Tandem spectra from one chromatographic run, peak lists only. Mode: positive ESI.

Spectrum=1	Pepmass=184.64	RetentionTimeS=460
mz,abundance
70.18,6
82.80,17
85.80,21
96.23,10
97.90,6
102.02,9
105.79,8
120.74,18
130.20,5
148.81,12
151.77,11
154.65,5
155.64,7
157.11,15
158.94,8
165.92,15
166.79,100
169.57,24
//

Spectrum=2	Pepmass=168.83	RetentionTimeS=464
mz,abundance
104.91,6
106.90,26
109.03,6
131.86,4
132.67,10
136.57,29
140.81,7
149.66,10
150.73,100
154.48,25
//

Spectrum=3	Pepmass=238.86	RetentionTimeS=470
mz,abundance
132.80,15
134.73,5
162.89,100
164.73,5
202.93,7
220.84,4
//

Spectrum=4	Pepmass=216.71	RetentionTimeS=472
mz,abundance
90.84,12
113.07,7
127.93,20
138.80,13
140.91,15
152.63,5
179.98,4
198.75,100
216.89,10
//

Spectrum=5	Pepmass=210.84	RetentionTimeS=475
mz,abundance
69.67,5
72.65,9
84.14,5
125.80,11
134.86,8
148.96,100
169.03,7
171.87,6
174.73,13
175.65,8
177.70,10
178.86,6
192.81,40
194.84,4
196.42,11
//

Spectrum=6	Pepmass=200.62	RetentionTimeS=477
mz,abundance
84.78,30
140.18,14
153.78,5
167.37,7
168.60,22
172.88,7
182.87,100
192.70,21
//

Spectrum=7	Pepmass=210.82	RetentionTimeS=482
mz,abundance
90.95,12
133.49,10
136.93,10
149.03,100
150.91,20
169.70,4
174.41,4
177.77,10
182.95,5
192.48,38
193.16,7
202.81,5
//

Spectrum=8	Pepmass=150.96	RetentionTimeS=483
mz,abundance
44.35,28
88.57,100
100.34,6
107.10,21
123.10,82
130.96,28
132.43,45
136.30,8
//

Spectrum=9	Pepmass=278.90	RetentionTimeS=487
mz,abundance
97.84,9
101.91,5
114.74,6
148.91,53
166.74,36
204.44,100
214.76,14
242.04,29
246.96,14
251.90,4
279.08,6
//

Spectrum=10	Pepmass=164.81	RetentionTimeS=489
mz,abundance
88.62,17
89.80,7
90.85,47
97.13,11
105.47,11
119.88,5
122.68,8
130.76,11
131.70,63
132.69,100
133.77,66
135.52,35
136.84,31
147.59,9
148.30,9
149.57,81
150.55,56
164.69,30
//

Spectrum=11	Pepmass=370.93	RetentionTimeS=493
mz,abundance
128.78,8
142.74,6
146.65,30
258.74,11
306.09,35
322.13,45
354.89,100
356.50,6
357.87,6
//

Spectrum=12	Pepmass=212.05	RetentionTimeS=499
mz,abundance
70.96,7
93.48,24
96.56,11
148.71,50
149.99,100
158.18,19
159.18,7
164.64,17
169.17,11
170.41,19
174.99,14
175.82,18
176.52,29
178.87,6
192.72,10
194.12,30
194.87,89
200.78,14
//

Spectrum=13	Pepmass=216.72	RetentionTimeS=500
mz,abundance
110.80,12
155.22,5
156.81,24
180.17,7
183.64,6
197.39,6
198.74,100
201.42,9
//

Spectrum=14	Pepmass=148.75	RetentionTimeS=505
mz,abundance
72.66,24
102.56,21
104.66,12
115.65,7
116.69,100
120.77,15
129.97,45
130.80,8
132.56,7
133.81,8
134.54,70
138.87,10
147.08,20
148.67,4
//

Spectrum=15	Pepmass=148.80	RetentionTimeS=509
mz,abundance
101.90,12
105.07,10
116.63,100
130.78,40
134.58,70
148.64,6
//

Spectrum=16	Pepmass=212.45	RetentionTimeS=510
mz,abundance
109.73,6
132.55,12
142.54,14
148.46,4
149.82,18
155.00,10
156.42,14
165.67,4
166.83,18
169.95,6
171.22,4
176.01,17
176.75,23
180.49,18
183.96,10
194.72,100
196.91,9
199.06,10
212.19,28
//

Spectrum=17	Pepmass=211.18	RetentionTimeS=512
mz,abundance
69.67,7
70.29,6
118.83,7
120.56,7
122.92,6
134.83,12
138.17,10
148.87,100
154.72,12
156.15,5
158.27,5
165.97,28
179.05,7
181.38,5
182.84,71
193.82,12
197.10,8
211.09,23
//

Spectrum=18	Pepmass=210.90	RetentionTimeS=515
mz,abundance
69.81,21
85.96,5
94.90,6
136.70,4
137.95,4
148.97,45
150.25,7
154.97,16
166.41,5
168.66,5
182.31,6
182.94,100
192.82,4
194.04,13
//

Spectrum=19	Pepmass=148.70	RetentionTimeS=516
mz,abundance
72.59,7
101.62,4
104.93,5
116.65,100
130.01,13
130.79,36
134.58,58
//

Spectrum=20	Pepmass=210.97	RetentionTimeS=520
mz,abundance
69.84,26
148.90,36
153.88,5
154.88,17
165.89,15
182.92,100
194.01,30
211.05,15
//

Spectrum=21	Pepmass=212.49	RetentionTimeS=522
mz,abundance
69.88,41
70.92,17
109.88,9
112.67,20
121.17,8
122.08,19
122.69,6
134.96,5
149.07,17
150.12,49
155.86,13
176.80,42
180.95,13
184.00,100
184.73,5
193.93,18
194.81,93
196.75,12
209.75,13
//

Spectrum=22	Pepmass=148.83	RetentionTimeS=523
mz,abundance
73.07,38
101.82,9
104.78,12
106.70,5
112.93,17
116.51,100
120.95,26
122.36,5
129.71,14
130.87,6
134.45,54
148.89,6
//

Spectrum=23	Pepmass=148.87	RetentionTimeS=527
mz,abundance
44.81,6
72.92,8
102.84,5
116.57,100
120.78,14
129.72,28
130.60,17
133.61,16
134.63,78
138.18,5
148.60,20
//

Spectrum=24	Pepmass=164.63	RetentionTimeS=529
mz,abundance
90.93,8
104.73,33
107.84,8
117.77,12
119.85,5
130.98,9
131.81,57
132.72,51
133.72,100
135.25,17
146.97,29
147.92,13
149.67,96
150.62,41
154.96,11
//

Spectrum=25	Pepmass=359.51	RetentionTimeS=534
mz,abundance
149.88,12
275.53,4
327.08,11
341.94,100
342.73,8
//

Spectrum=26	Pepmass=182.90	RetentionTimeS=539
mz,abundance
94.66,5
98.76,8
104.73,10
122.78,7
126.80,5
136.78,7
138.01,14
154.86,100
164.15,7
164.81,35
//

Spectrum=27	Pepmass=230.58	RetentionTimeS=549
mz,abundance
103.47,12
170.91,17
188.24,7
195.08,9
203.03,11
205.57,11
211.70,18
212.82,100
213.82,7
216.14,6
230.81,17
//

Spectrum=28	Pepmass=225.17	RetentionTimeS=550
mz,abundance
83.78,45
109.32,16
113.89,50
128.71,49
164.75,20
181.02,100
188.94,21
189.63,18
192.49,29
207.14,92
210.73,13
224.96,43
//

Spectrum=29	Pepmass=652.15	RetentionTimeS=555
mz,abundance
243.94,31
408.92,11
440.00,100
505.88,12
//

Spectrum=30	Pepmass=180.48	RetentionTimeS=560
mz,abundance
104.84,11
106.88,16
122.86,12
124.91,7
147.46,13
148.63,4
152.69,16
161.75,11
162.71,100
165.76,5
168.08,6
180.38,11
//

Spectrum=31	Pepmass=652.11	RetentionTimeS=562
mz,abundance
243.83,51
380.25,6
380.94,18
408.98,39
440.05,100
457.71,11
459.58,30
//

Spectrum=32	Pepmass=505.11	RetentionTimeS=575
mz,abundance
284.67,11
295.11,5
302.66,4
308.09,4
310.55,5
311.65,18
312.50,100
325.27,9
326.56,36
327.65,11
328.64,14
329.83,46
330.50,60
339.83,5
343.64,19
344.38,7
358.25,4
359.23,6
456.08,4
490.39,12
//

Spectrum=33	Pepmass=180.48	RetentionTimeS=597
mz,abundance
122.71,6
148.88,12
151.83,6
152.83,22
161.89,5
162.78,100
//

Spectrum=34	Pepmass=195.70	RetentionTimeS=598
mz,abundance
88.41,16
108.86,9
131.00,13
132.70,15
136.81,16
137.78,5
148.78,15
152.97,9
159.56,25
162.82,39
163.74,100
166.71,9
177.77,19
179.02,11
180.54,17
181.57,67
194.05,20
195.85,15
//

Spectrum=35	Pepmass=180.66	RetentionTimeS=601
mz,abundance
104.96,21
118.66,13
120.02,9
122.90,12
134.85,8
148.13,12
148.80,6
161.60,5
162.70,100
163.79,20
166.23,15
//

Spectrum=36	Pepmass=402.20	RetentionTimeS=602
mz,abundance
132.69,6
220.36,11
262.27,8
298.39,12
338.69,4
352.17,13
356.88,4
381.78,6
384.92,100
//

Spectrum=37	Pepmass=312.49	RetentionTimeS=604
mz,abundance
138.79,8
196.75,23
242.56,33
284.54,6
294.91,100
295.89,17
299.12,15
//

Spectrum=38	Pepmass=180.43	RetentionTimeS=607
mz,abundance
104.59,6
122.89,42
141.72,15
148.89,18
152.90,14
162.68,100
166.68,9
180.79,14
//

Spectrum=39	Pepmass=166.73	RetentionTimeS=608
mz,abundance
78.85,8
103.74,26
104.88,12
107.91,15
108.98,18
110.90,16
120.12,25
120.98,18
130.75,10
133.56,18
134.62,98
138.83,5
147.56,7
148.80,46
152.45,100
166.72,24
//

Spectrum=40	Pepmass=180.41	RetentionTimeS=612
mz,abundance
122.94,13
134.92,11
137.10,32
137.98,10
138.95,12
144.90,14
148.61,7
152.85,25
162.66,100
165.63,41
166.62,14
180.03,25
180.79,5
//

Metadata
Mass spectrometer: LCQ Advantage
Treatment: untreated
Run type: medium control
Dataset: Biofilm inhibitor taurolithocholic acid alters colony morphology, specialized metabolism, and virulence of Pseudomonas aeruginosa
